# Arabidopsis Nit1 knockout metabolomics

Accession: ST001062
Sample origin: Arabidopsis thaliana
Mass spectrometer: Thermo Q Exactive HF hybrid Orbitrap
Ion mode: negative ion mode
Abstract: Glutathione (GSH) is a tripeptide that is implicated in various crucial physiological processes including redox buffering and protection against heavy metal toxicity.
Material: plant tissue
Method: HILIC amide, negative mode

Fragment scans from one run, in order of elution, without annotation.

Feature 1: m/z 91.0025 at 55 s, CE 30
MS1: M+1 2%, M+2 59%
88.7869 229
74.9896 999
64.1059 264
63.1366 239
56.3505 243
53.6741 217
52.3930 289

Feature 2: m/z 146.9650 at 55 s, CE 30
102.9474 229
87.9239 104
65.9836 48
61.9871 999
61.0333 44
58.9575 89

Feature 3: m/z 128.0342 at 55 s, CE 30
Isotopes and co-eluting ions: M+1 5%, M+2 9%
128.0343 999
86.9918 16
73.0891 15
71.6517 17
58.8212 16

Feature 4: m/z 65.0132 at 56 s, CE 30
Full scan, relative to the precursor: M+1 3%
65.0132 999
64.0054 29

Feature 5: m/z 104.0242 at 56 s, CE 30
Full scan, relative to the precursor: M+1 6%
104.0239 421
99.9246 999
74.0235 314
72.0078 240

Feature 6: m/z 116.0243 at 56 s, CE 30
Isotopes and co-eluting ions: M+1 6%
116.0243 773
89.0133 999
65.0132 366

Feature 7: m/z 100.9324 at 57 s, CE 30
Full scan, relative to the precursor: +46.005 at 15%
100.9325 999
73.0282 10

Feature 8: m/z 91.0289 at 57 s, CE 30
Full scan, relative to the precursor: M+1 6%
91.0289 999
64.0179 126
50.0023 469

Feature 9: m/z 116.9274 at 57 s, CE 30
116.9274 999
99.9247 169
90.0170 8
73.0283 25

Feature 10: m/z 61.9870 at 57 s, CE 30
61.9870 999

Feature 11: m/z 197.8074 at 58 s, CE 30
197.8074 999
162.8383 876
160.8413 322

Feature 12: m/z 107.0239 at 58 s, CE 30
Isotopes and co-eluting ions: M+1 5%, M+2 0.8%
107.0239 707
65.0132 999
64.0054 61

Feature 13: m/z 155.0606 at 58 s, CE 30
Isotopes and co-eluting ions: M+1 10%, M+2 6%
155.0599 999
57.9745 828

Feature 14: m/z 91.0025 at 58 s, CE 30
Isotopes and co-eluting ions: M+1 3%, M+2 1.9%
64.0177 262
50.0023 999

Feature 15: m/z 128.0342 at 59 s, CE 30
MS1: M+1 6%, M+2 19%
128.0342 999
86.0402 16
74.0473 15

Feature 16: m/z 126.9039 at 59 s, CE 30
126.9264 16
126.9040 999

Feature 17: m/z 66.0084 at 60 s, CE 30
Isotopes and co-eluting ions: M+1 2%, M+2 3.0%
66.0084 999

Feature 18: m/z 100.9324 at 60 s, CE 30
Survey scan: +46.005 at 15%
100.9324 999
73.0283 11
59.0128 15

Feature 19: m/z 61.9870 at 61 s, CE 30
61.9870 999

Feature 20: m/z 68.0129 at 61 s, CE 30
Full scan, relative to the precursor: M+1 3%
68.0129 999
65.9972 29
50.0023 359

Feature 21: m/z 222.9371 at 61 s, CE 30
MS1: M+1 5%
126.9039 999

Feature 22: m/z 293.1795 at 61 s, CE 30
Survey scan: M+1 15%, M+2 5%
293.1794 999
96.9589 245

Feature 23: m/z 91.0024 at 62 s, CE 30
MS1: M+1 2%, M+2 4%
80.4506 873
74.0266 999
68.9756 898

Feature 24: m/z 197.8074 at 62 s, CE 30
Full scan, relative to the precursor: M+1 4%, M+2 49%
197.8074 999
162.8383 847
160.8413 338

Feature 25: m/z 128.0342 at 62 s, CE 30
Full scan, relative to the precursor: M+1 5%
128.0343 999
88.9800 19
80.6016 16

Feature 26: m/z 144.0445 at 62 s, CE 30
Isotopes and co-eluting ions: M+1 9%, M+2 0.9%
144.0444 999
116.0494 9

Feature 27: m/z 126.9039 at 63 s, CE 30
126.9040 999
126.8763 6

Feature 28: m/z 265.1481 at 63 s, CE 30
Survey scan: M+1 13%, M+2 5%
265.1481 999
206.8543 263
96.9589 360
57.9744 31

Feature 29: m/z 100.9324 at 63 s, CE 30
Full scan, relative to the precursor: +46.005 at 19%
100.9325 999
73.0284 33
73.0008 25
61.9720 29
57.9000 27

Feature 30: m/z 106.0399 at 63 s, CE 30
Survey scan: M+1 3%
106.0399 700
65.0132 999

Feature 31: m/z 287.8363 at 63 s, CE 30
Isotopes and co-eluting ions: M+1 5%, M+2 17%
229.8607 999
57.9744 72

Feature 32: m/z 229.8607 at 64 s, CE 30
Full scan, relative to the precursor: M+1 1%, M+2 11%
229.8607 999
165.9160 315
57.9743 876

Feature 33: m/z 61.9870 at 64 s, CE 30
61.9870 999

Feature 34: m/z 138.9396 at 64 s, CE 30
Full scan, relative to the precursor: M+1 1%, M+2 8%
57.9744 999

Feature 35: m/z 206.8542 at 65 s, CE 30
206.8543 653
57.9744 999

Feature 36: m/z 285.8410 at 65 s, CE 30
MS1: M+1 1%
227.8654 999
163.9207 41
57.9744 77

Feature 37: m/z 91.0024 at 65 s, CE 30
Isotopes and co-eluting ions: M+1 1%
85.7446 999
84.0217 934

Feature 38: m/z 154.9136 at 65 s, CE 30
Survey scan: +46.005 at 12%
57.9743 999

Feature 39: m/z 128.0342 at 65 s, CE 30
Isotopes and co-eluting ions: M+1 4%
128.0342 999
89.1464 24
80.3337 25
67.4715 28

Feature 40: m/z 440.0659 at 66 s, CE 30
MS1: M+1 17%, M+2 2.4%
57.9743 999

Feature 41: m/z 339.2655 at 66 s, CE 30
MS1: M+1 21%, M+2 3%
339.2657 360
240.1604 372
214.1808 999
196.1703 49

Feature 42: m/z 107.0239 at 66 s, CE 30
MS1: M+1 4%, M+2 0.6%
107.0238 999
103.2251 548
56.2888 483

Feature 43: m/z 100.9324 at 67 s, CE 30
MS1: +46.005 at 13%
100.9324 999
73.0282 202
71.0125 52
59.0125 132

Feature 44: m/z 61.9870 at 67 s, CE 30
61.9870 999

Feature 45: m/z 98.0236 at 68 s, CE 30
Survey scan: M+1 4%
98.0237 999
88.7107 442
62.7429 433
59.6564 450

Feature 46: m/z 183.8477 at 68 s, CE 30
183.8479 414
57.9743 999

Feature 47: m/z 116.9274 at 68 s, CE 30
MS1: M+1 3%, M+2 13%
116.9274 999
99.9246 184
73.0282 36
59.0126 8

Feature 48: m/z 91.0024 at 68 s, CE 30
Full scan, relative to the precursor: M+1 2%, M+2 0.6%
61.8800 889
59.7952 999
52.0437 800

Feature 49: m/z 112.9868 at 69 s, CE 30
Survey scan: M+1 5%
112.9868 999
84.9917 194
75.8841 120
68.9943 292

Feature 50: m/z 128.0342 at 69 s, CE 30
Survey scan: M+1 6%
128.0342 999
82.0287 20
77.0604 17
52.9186 18

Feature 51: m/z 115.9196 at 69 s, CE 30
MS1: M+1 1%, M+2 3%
115.9202 811
99.9245 543
57.9744 999
